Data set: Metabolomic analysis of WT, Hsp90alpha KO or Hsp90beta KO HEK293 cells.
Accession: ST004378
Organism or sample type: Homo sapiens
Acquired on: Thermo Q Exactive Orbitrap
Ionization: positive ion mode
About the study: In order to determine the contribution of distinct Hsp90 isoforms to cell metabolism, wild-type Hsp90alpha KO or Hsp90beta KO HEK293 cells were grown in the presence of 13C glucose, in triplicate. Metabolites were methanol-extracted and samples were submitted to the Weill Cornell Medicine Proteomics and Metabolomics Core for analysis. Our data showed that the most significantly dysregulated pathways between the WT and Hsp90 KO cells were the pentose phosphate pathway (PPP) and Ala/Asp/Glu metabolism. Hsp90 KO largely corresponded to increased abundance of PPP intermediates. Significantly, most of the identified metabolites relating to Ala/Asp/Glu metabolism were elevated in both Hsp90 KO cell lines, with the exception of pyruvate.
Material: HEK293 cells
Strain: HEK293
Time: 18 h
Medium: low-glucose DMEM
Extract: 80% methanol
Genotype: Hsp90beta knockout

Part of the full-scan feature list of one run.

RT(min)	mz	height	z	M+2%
8.19	70.431	4.3e4	-	-
8.19	334.160	4.2e4	-	-
8.19	400.139	3.6e4	-	-
8.19	115.900	3.3e4	-	-
8.19	112.076	3.2e4	-	-
8.19	519.191	3.0e4	-	-
8.19	140.069	2.3e4	-	-
8.21	404.127	3.0e5	1	-
8.21	289.077	1.4e5	-	-
8.21	241.079	1.4e5	-	-
8.21	158.092	8.4e4	-	-
8.21	664.211	8.3e4	-	-
8.21	311.058	4.5e4	-	-
8.21	601.286	3.8e4	-	-
8.21	162.041	3.7e4	-	-
8.21	406.144	3.5e4	-	-
8.21	161.707	3.0e4	-	-
8.21	183.024	2.8e4	-	-
8.21	354.169	2.4e4	-	-
8.23	549.148	1.4e5	-	-
8.23	533.170	9.4e4	1	28
8.23	326.102	6.8e4	-	-
8.23	161.701	5.3e4	-	-
8.23	435.128	4.2e4	-	-
8.23	346.068	3.8e4	-	-
8.23	555.151	3.8e4	-	-
8.23	330.091	3.4e4	-	-
8.23	440.088	2.9e4	-	-
8.23	309.111	2.8e4	-	-
8.23	94.065	2.6e4	-	-
8.25	434.084	1.2e5	-	-
8.25	527.165	9.9e4	1	-
8.25	511.188	6.1e4	-	-
8.25	700.170	4.8e4	-	-
8.25	384.161	4.8e4	-	-
8.25	419.150	3.8e4	-	-
8.25	117.077	3.2e4	-	-
8.25	343.080	3.0e4	-	-
8.25	536.165	2.4e4	-	-
8.25	308.141	2.4e4	-	-
8.25	161.092	2.3e4	-	-
8.27	396.125	1.8e5	1	-
8.27	412.102	1.5e5	1	-
8.27	569.131	9.3e4	1	-
8.27	327.104	7.9e4	-	-
8.27	440.101	4.9e4	-	-
8.27	547.150	4.2e4	-	-
8.27	283.059	3.9e4	-	-
8.27	475.098	3.1e4	-	-
8.27	365.062	2.8e4	-	-
8.27	694.154	2.6e4	-	-
8.27	385.101	2.6e4	-	-
8.29	215.040	1.4e5	-	-
8.29	418.106	9.4e4	-	-
8.29	308.109	9.2e4	-	-
8.29	229.154	8.8e4	-	-
8.29	585.109	5.7e4	-	-
8.29	563.128	4.8e4	-	-
8.29	605.092	4.4e4	-	-
8.29	398.140	3.9e4	-	-
8.29	541.144	3.4e4	-	-
8.29	453.128	3.0e4	-	-
8.29	319.020	2.9e4	-	-
8.29	678.177	2.7e4	-	-
8.29	525.167	2.7e4	-	-
8.29	621.069	2.5e4	-	-
8.31	130.050	2.6e5	-	-
8.31	338.065	2.4e5	1	-
8.31	253.067	2.2e5	-	-
8.31	325.038	2.1e5	-	-
8.31	294.093	1.8e5	1	16
8.31	360.047	1.4e5	-	-
8.31	310.071	1.1e5	-	-
8.31	341.082	1.1e5	1	-
8.31	239.106	9.9e4	-	-
8.31	382.109	9.2e4	-	-
8.31	426.081	8.5e4	-	-
8.31	432.086	8.0e4	1	-
8.31	357.060	4.8e4	-	-
8.31	189.987	4.3e4	-	-
8.31	261.088	4.0e4	-	-
8.31	304.150	3.8e4	-	-
8.31	489.076	3.2e4	-	-
8.31	714.140	2.6e4	-	-
8.31	420.122	2.5e4	-	-
8.31	322.088	2.4e4	-	-
8.31	358.064	2.4e4	-	-
8.31	204.044	2.3e4	-	-
8.33	269.044	2.6e5	1	-
8.33	448.063	1.0e5	-	-
8.33	414.118	3.7e4	-	-
8.33	599.088	3.5e4	-	-
8.33	410.104	3.0e4	-	-
8.33	470.125	2.8e4	-	-
8.33	329.065	2.5e4	-	-
8.33	470.045	2.5e4	-	-
8.33	398.087	2.3e4	-	-
8.35	344.070	1.1e5	1	-
8.35	190.107	9.2e4	-	-
8.35	203.102	4.4e4	-	-
8.35	280.139	3.8e4	-	-
8.35	583.109	3.0e4	-	-
8.35	467.108	2.3e4	-	-
8.35	106.086	2.3e4	-	-
8.37	291.076	3.8e4	-	-
8.40	466.074	6.6e4	-	-
8.40	452.094	6.1e4	-	-
8.40	436.117	4.2e4	-	-
8.40	428.114	3.9e4	-	-
8.40	430.112	3.8e4	-	-
8.40	444.092	3.7e4	-	-
8.40	299.072	3.6e4	-	-
8.40	315.050	3.1e4	-	-
8.40	414.135	2.6e4	-	-
8.40	450.096	2.6e4	-	-
8.40	152.047	2.3e4	-	-
8.42	286.159	6.9e4	-	-
8.42	337.031	6.1e4	-	-
8.42	343.048	5.9e4	-	-
8.42	356.076	5.5e4	-	-
8.42	333.060	4.0e4	-	-
8.42	488.056	3.2e4	-	-
8.42	197.053	3.0e4	-	-
8.42	342.097	2.5e4	-	-
8.44	189.123	1.7e5	1	-
8.44	321.054	8.0e4	-	-
8.44	291.026	5.1e4	-	-
8.44	171.076	5.1e4	-	-
8.44	207.998	4.1e4	-	-
8.44	472.078	2.5e4	-	-
8.46	136.062	2.1e5	-	-
8.46	226.012	5.8e4	-	-
8.46	275.048	3.9e4	-	-
8.46	258.991	3.5e4	-	-
8.46	168.065	2.8e4	-	-
8.46	199.169	2.8e4	-	-
8.46	175.071	2.5e4	-	-
8.46	142.050	2.4e4	-	-
8.48	211.105	7.1e4	-	-
8.48	158.118	3.8e4	-	-
8.48	249.016	3.3e4	-	-
8.48	242.163	3.1e4	-	-
8.48	233.063	2.5e4	-	-
8.48	183.975	2.4e4	-	-
8.50	182.048	2.7e5	1	-
8.50	162.101	1.1e5	-	-
8.52	147.044	7.7e4	-	-
8.52	229.227	4.1e4	-	-
8.52	137.046	3.9e4	-	-
8.52	316.025	3.3e4	-	-
8.52	188.128	3.2e4	-	-
8.52	155.118	2.8e4	-	-
8.52	195.995	2.6e4	-	-
8.54	163.110	2.7e5	-	-
8.54	128.953	6.6e4	-	-
8.54	136.112	4.6e4	-	-
8.54	152.082	4.4e4	-	-
8.54	211.144	3.3e4	-	-
8.54	80.948	2.7e4	-	-
8.54	164.930	2.6e4	-	-
8.56	371.052	6.1e4	-	-
8.56	420.258	4.2e4	-	-
8.56	204.071	3.0e4	-	-
8.56	157.133	2.3e4	-	-
8.58	125.107	8.2e4	-	-
8.58	233.051	7.5e4	-	-
8.58	377.069	4.9e4	-	-
8.58	393.113	4.7e4	-	-
8.58	180.886	3.7e4	-	-
8.58	173.128	3.6e4	-	-
8.58	502.128	2.7e4	-	-
8.58	202.144	2.6e4	-	-
8.58	142.097	2.4e4	-	-
8.58	251.185	2.3e4	-	-
8.60	142.134	7.9e4	-	-
8.60	222.196	5.8e4	-	-
8.60	158.081	3.5e4	-	-
8.60	242.019	3.1e4	-	-
8.60	145.257	3.0e4	-	-
8.60	204.087	2.6e4	-	-
8.60	308.048	2.5e4	-	-
8.62	104.110	8.5e4	-	-
8.62	104.103	8.0e4	-	-
8.62	168.099	7.8e4	-	-
8.62	263.061	6.9e4	-	-
8.62	390.097	6.0e4	-	-
8.62	162.090	4.8e4	-	-
8.62	118.123	4.6e4	-	-
8.62	104.102	4.5e4	-	-
8.62	536.148	4.0e4	-	-
8.62	349.070	3.7e4	-	-
8.62	540.087	3.5e4	-	-
8.62	552.126	2.7e4	-	-
8.62	374.120	2.6e4	-	-
8.64	182.074	1.7e5	-	-
8.64	343.233	1.5e5	-	-
8.64	104.111	1.2e5	-	-
8.64	185.021	8.9e4	-	-
8.64	165.058	4.9e4	-	-
8.64	556.218	3.9e4	-	-
8.64	373.321	3.6e4	-	-
8.64	396.101	3.6e4	-	-
8.64	279.038	3.6e4	-	-
8.64	193.143	3.4e4	-	-
8.64	87.044	3.4e4	-	-
8.64	514.166	3.4e4	-	-
8.64	266.109	3.3e4	-	-
8.64	109.076	3.3e4	-	-
8.64	400.091	3.1e4	-	-
8.64	518.105	3.1e4	-	-
8.64	95.294	2.5e4	-	-
8.64	133.076	2.5e4	-	-
8.64	274.187	2.4e4	-	-
8.64	346.032	2.3e4	-	-
8.66	144.048	1.6e5	-	-
8.66	119.049	1.3e5	-	-
8.66	180.044	5.2e4	-	-
8.66	530.144	5.2e4	-	-
8.66	207.081	4.8e4	-	-
8.66	182.067	4.7e4	-	-
8.66	442.128	4.5e4	-	-
8.66	588.179	4.3e4	-	-
8.66	267.071	3.6e4	-	-
8.66	188.070	3.6e4	-	-
8.66	384.113	3.6e4	-	-
8.66	172.060	3.2e4	-	-
8.66	182.095	3.2e4	-	-
8.66	199.180	2.8e4	-	-
8.68	100.112	2.7e5	-	-
8.68	280.049	2.1e5	-	-
8.68	182.072	1.7e5	-	-
8.68	401.102	1.6e5	1	-
8.68	321.075	1.4e5	-	-
8.68	124.024	1.2e5	-	-
8.68	423.083	1.0e5	-	-
8.68	445.145	9.7e4	-	-
8.68	343.057	9.3e4	-	-
8.68	566.198	9.1e4	1	-
8.68	182.092	7.2e4	-	-
8.68	164.070	7.0e4	-	-
8.68	461.123	5.4e4	-	-
8.68	200.997	5.1e4	-	-
8.68	407.106	4.4e4	-	-
8.68	426.150	4.3e4	-	-
8.68	565.187	3.8e4	-	-
8.68	164.067	3.5e4	-	-
8.68	107.049	3.4e4	-	-
8.68	429.100	3.3e4	-	-
8.68	113.107	3.2e4	-	-
8.68	408.108	3.0e4	-	-
8.68	181.015	2.9e4	-	-
8.70	305.098	3.0e5	1	16
8.70	223.107	2.2e5	1	-
8.70	582.272	1.8e5	1	-
8.70	327.080	9.6e4	1	-
8.70	582.175	9.0e4	-	-
8.70	302.081	7.4e4	-	-
8.70	395.080	6.4e4	-	-
8.70	224.088	5.3e4	-	-
8.70	146.019	5.2e4	-	-
8.70	98.975	4.9e4	-	-
8.70	581.165	4.8e4	-	-
8.70	203.223	4.7e4	-	-
8.70	320.065	4.3e4	-	-
8.70	118.065	4.2e4	-	-
8.70	207.998	4.2e4	-	-
8.70	592.118	3.9e4	-	-
8.70	324.093	3.3e4	-	-
8.70	406.181	2.7e4	-	-
8.73	600.283	1.3e5	1	-
8.73	264.071	8.5e4	-	-
8.73	300.645	8.1e4	2	-
8.73	204.063	5.6e4	-	-
8.73	570.137	5.4e4	-	-
8.73	548.154	5.4e4	-	-
8.73	576.141	5.3e4	-	-
8.73	442.179	4.5e4	-	-
8.73	323.040	4.1e4	-	-
8.73	169.133	3.7e4	-	-
8.73	257.124	3.7e4	-	-
8.73	145.133	3.6e4	-	-
8.73	341.062	3.4e4	-	-
8.73	311.983	3.0e4	-	-
8.73	236.072	2.7e4	-	-
8.75	166.051	2.8e5	-	-
8.75	532.177	1.4e5	1	-
8.75	227.064	1.3e5	-	-
8.75	250.051	1.2e5	-	-
8.75	351.103	1.2e5	1	-
8.75	183.078	1.0e5	-	-
8.75	184.045	9.6e4	-	-
8.75	139.018	8.1e4	-	-
8.75	554.159	5.8e4	1	-
8.75	137.060	5.2e4	-	-
8.75	558.098	4.6e4	-	-
8.75	366.070	4.3e4	-	-
8.75	547.144	3.1e4	-	-
8.75	158.165	3.1e4	-	-
8.75	162.014	3.0e4	-	-
8.75	172.169	3.0e4	-	-
8.75	609.283	2.7e4	-	-
8.75	134.060	2.6e4	-	-
8.75	91.054	2.6e4	-	-
8.75	403.111	2.3e4	-	-
8.77	355.042	2.0e5	1	-
8.77	333.060	1.3e5	-	-
8.77	146.081	1.3e5	-	-
8.77	183.061	1.2e5	-	-
8.77	373.085	1.1e5	1	-
8.77	129.066	9.8e4	-	-
8.77	227.069	6.3e4	-	-
8.77	205.082	6.1e4	-	-
8.77	514.134	4.9e4	-	-
8.77	392.130	4.7e4	-	-
8.77	317.083	4.2e4	-	-
8.77	220.118	3.6e4	-	-
8.77	240.065	3.1e4	-	-
8.77	205.980	3.0e4	-	-
8.77	138.086	2.8e4	-	-
8.77	304.248	2.6e4	-	-
8.77	489.108	2.5e4	-	-
8.77	160.076	2.3e4	-	-
8.79	200.023	2.6e5	-	-
8.79	339.064	1.9e5	1	-
8.79	389.063	1.4e5	1	-
8.79	291.640	1.0e5	2	-
8.79	156.102	1.0e5	-	-
8.79	361.059	8.7e4	-	-
8.79	394.182	5.5e4	-	-
8.79	339.077	5.4e4	-	-
8.79	206.060	4.7e4	-	-
8.79	542.120	4.3e4	-	-
8.79	498.157	4.2e4	-	-
8.79	246.028	3.8e4	-	-
8.79	241.066	2.9e4	-	-
8.79	277.002	2.8e4	-	-
8.79	166.107	2.7e4	-	-
8.79	190.082	2.5e4	-	-
8.81	230.051	9.2e4	-	-
8.81	199.039	8.2e4	-	-
8.81	271.077	3.8e4	-	-
8.81	140.082	3.4e4	-	-
8.81	148.060	3.1e4	-	-
8.81	228.232	2.3e4	-	-
8.83	103.087	1.6e5	-	-
8.83	252.033	1.0e5	-	-
8.83	268.060	8.5e4	-	-
8.83	268.010	7.4e4	-	-
8.83	287.055	6.7e4	-	-
8.83	420.197	6.5e4	-	-
8.83	416.164	3.9e4	-	-
8.83	227.034	2.7e4	-	-
8.83	183.024	2.5e4	-	-
8.83	258.108	2.5e4	-	-
8.83	150.055	2.4e4	-	-
8.83	471.065	2.4e4	-	-
8.85	161.092	4.4e4	-	-
8.85	228.098	3.5e4	-	-
8.85	132.077	2.7e4	-	-
8.85	191.128	2.5e4	-	-
8.85	249.983	2.3e4	-	-
8.87	244.129	8.9e4	-	-
8.87	302.031	7.6e4	-	-
8.87	134.081	7.1e4	-	-
8.87	368.056	4.4e4	-	-
8.87	281.029	3.9e4	-	-
8.87	339.018	3.0e4	-	-
8.87	309.036	3.0e4	-	-
8.87	158.012	2.8e4	-	-
8.87	81.053	2.7e4	-	-
8.87	182.026	2.5e4	-	-
8.87	444.042	2.5e4	-	-
8.89	286.053	5.7e4	-	-
8.89	384.033	3.4e4	-	-
8.89	246.108	3.2e4	-	-
8.89	274.015	2.5e4	-	-
8.89	161.107	2.4e4	-	-
8.89	94.065	2.4e4	-	-
8.91	104.992	1.4e5	-	-
8.91	144.081	5.0e4	-	-
8.91	251.125	4.0e4	-	-
8.91	248.115	2.4e4	-	-
8.94	179.994	4.9e4	-	-
8.94	226.073	4.0e4	-	-
8.94	230.113	3.4e4	-	-
8.94	364.016	2.6e4	-	-
8.94	322.006	2.4e4	-	-
8.96	206.027	2.0e5	1	14
8.96	262.981	1.0e5	-	-
8.96	227.087	3.1e4	-	-
8.98	239.019	4.7e4	-	-
8.98	152.038	3.1e4	-	-
8.98	314.108	2.6e4	-	-
9.00	203.103	9.4e4	-	-
9.00	282.068	5.7e4	-	-
9.00	180.978	4.3e4	-	-
9.02	203.015	9.5e4	-	-
9.02	197.089	9.3e4	-	-
9.02	106.086	9.0e4	-	-
9.02	247.079	8.8e4	-	-
